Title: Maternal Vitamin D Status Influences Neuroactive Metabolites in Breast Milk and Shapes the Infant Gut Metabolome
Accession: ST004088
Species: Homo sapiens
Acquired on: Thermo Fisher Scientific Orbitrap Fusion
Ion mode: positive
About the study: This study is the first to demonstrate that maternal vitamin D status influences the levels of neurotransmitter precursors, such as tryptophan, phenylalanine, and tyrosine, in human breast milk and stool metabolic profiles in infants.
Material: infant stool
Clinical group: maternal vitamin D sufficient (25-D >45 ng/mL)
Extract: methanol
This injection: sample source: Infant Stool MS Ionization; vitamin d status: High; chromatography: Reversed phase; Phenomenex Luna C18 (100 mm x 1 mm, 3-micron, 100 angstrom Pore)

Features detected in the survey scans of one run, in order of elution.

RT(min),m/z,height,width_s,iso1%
35.58,129.0546,1.2e5,2,-
35.59,517.9587,2.5e4,37,-
35.60,149.9561,1.1e5,57,-
35.60,110.5217,2.2e4,2,-
35.62,371.2998,5.1e4,11,20
35.65,147.9705,3.8e4,44,-
35.65,122.9641,3.0e4,63,-
35.65,110.5218,2.6e4,5,-
35.67,153.0110,3.3e4,70,-
35.67,254.1476,2.8e4,69,-
35.68,115.9641,1.5e5,2,-
35.68,138.9953,6.8e4,69,-
35.69,371.3288,7.9e4,7,-
35.73,115.9641,1.5e5,4,-
35.78,110.5218,2.4e4,9,-
35.78,148.0185,2.7e4,83,-
35.78,275.8888,2.5e4,79,-
35.80,115.9641,1.5e5,3,-
35.80,141.9833,1.2e5,7,-
35.81,159.9647,8.0e4,85,-
35.81,155.9745,2.8e4,108,-
35.83,371.3286,7.6e4,5,-
35.83,354.1362,3.9e4,79,-
35.85,303.8836,8.0e4,70,-
35.87,371.3008,5.6e4,10,34
35.87,155.9907,3.1e4,75,-
35.87,183.9885,2.4e4,72,-
35.87,115.9641,1.4e5,3,-
35.89,111.9685,8.8e4,84,-
35.89,130.0080,4.8e4,80,-
35.89,355.2631,3.0e4,49,-
35.89,186.9601,2.4e4,4,-
35.89,371.3287,7.1e4,6,-
35.91,227.9828,1.1e5,89,-
35.91,152.9950,7.7e4,75,-
35.92,180.9898,2.6e4,78,-
35.92,141.9832,8.1e4,2,-
35.93,258.8864,2.9e4,77,-
35.93,143.0396,2.5e4,80,-
35.95,371.3002,5.3e4,8,-
35.96,141.9832,8.4e4,2,5
35.97,156.9907,1.4e5,11,-
35.98,126.9555,4.7e4,84,-
35.98,156.9661,1.6e5,52,-
35.98,145.9296,2.4e4,84,-
35.99,167.9820,5.4e4,83,-
36.01,115.9641,1.3e5,4,-
36.03,141.9833,8.1e4,15,-
36.04,187.9567,6.7e4,86,-
36.04,371.3000,5.2e4,5,31
36.04,127.9668,3.7e4,76,-
36.04,494.8111,3.1e4,60,-
36.05,135.9922,2.3e4,66,-
36.05,171.9930,8.6e4,106,-
36.05,304.8914,6.3e4,71,-
36.05,232.9801,4.8e4,81,-
36.07,130.4920,5.0e4,56,-
36.08,371.3289,7.3e4,14,-
36.09,188.9604,2.6e4,73,-
36.09,276.8966,2.5e4,70,-
36.11,111.9845,1.5e5,84,-
36.11,371.3003,4.9e4,4,32
36.12,187.9596,1.2e5,98,-
36.12,488.2425,2.4e4,78,-
36.13,114.9715,1.6e5,144,-
36.16,109.9787,2.4e4,52,-
36.17,115.9641,1.2e5,6,-
36.17,371.3001,5.1e4,2,30
36.19,186.9610,2.3e4,35,-
36.21,156.9907,1.2e5,6,-
36.22,516.2374,6.1e4,94,-
36.24,129.0547,1.4e5,40,-
36.24,130.9665,1.1e5,111,-
36.24,141.9833,6.5e4,33,-
36.25,115.9641,1.1e5,3,-
36.28,129.0546,1.4e5,4,-
36.28,204.9668,1.2e5,124,-
36.29,371.3288,8.3e4,13,-
36.31,156.9907,1.1e5,16,-
36.33,156.9661,1.4e5,47,-
36.33,115.9641,1.1e5,6,-
36.33,371.3006,5.2e4,9,-
36.36,129.0546,1.3e5,3,-
36.38,148.9770,8.4e4,130,-
36.39,294.8627,4.3e4,62,-
36.40,165.9829,3.8e4,26,-
36.47,115.9641,1.1e5,5,-
36.54,115.9641,1.0e5,5,-
36.57,156.9907,8.4e4,53,-
36.58,371.2926,2.4e4,11,-
36.64,201.9757,7.4e4,30,-
36.65,115.9641,9.5e4,3,-
36.67,129.0546,1.3e5,6,-
36.69,115.9641,9.1e4,13,-
36.69,199.9754,5.5e4,43,-
36.69,293.8549,5.1e4,70,-
36.69,203.9713,3.0e4,47,-
36.75,174.9568,4.7e4,115,-
36.76,174.9534,9.4e4,64,5
36.76,149.9404,3.0e4,41,-
36.76,286.8310,2.3e4,29,-
36.77,284.8340,3.7e4,24,-
36.77,176.9275,3.1e4,25,-
36.77,337.7949,2.8e4,8,-
36.77,302.8001,2.4e4,11,-
36.78,129.0546,1.4e5,6,-
36.78,371.3306,8.6e4,2,-
36.82,304.7971,2.3e4,11,-
36.83,324.8527,2.3e4,19,-
36.83,371.3285,8.3e4,14,-
36.84,131.9298,3.6e4,52,-
36.86,371.3002,5.3e4,4,33
36.91,201.9757,1.2e5,4,-
36.96,129.0546,1.4e5,6,-
36.97,201.9757,1.6e5,4,-
36.97,371.3289,7.6e4,10,-
36.99,176.9593,2.6e4,12,-
37.00,203.9712,7.0e4,16,-
37.00,158.9488,2.9e4,13,-
37.00,199.9753,1.6e5,14,-
37.03,203.9464,2.2e4,11,-
37.03,275.8888,4.7e4,13,-
37.04,320.8738,4.3e4,10,-
37.05,129.0546,1.4e5,2,-
37.05,371.3310,6.8e4,2,-
37.12,371.2999,5.8e4,7,29
37.15,115.9641,9.5e4,20,-
37.17,371.3288,7.5e4,4,-
37.17,141.9833,4.1e4,5,-
37.23,115.9641,8.8e4,3,-
37.24,129.0546,1.4e5,10,-
37.27,141.9833,3.8e4,11,-
37.30,129.0546,1.3e5,2,-
37.31,115.9641,9.3e4,4,-
37.32,129.0546,1.3e5,3,-
37.39,129.0546,1.4e5,9,-
37.44,115.9641,9.0e4,15,-
37.45,371.3005,5.9e4,18,31
37.47,371.3289,7.0e4,7,-
37.56,371.3287,7.7e4,13,-
37.62,129.0546,1.3e5,9,-
37.73,129.0546,1.3e5,10,-
37.74,371.3292,6.8e4,5,-
37.76,371.3006,5.9e4,3,-
37.78,115.9641,9.1e4,21,-
37.80,371.3278,5.0e4,3,-
37.84,371.3289,6.4e4,6,-
37.91,371.3286,6.5e4,13,-
37.96,129.0546,1.3e5,9,-
38.05,371.2998,5.9e4,4,-
38.06,371.3287,6.2e4,5,-
38.09,115.9641,9.2e4,10,-
38.15,129.0546,1.3e5,10,-
38.16,371.3004,6.9e4,7,-
38.17,115.9641,8.4e4,3,-
38.34,371.3005,7.1e4,11,-
38.37,129.0546,1.2e5,23,-
38.44,371.3000,5.4e4,4,-
38.49,371.3008,5.7e4,3,-
38.55,371.3003,6.0e4,4,24
38.60,371.3303,6.6e4,3,-
38.60,371.3369,2.4e4,8,-
38.63,129.0546,1.2e5,8,-
38.67,371.3005,5.6e4,9,28
38.71,129.0546,1.3e5,7,-
38.74,371.3001,5.6e4,5,-
38.79,371.3310,7.3e4,5,-
38.82,129.0546,1.3e5,5,-
38.83,371.3003,6.3e4,3,26
38.88,371.3005,5.6e4,4,-
38.89,129.0546,1.2e5,2,-
38.96,129.0546,1.2e5,5,-
38.97,371.3005,5.5e4,12,-
39.07,129.0546,1.3e5,22,-
39.13,371.3005,5.9e4,2,-
39.17,371.3005,6.4e4,10,-
39.25,371.3348,2.4e4,4,-
39.38,371.3005,7.4e4,9,-
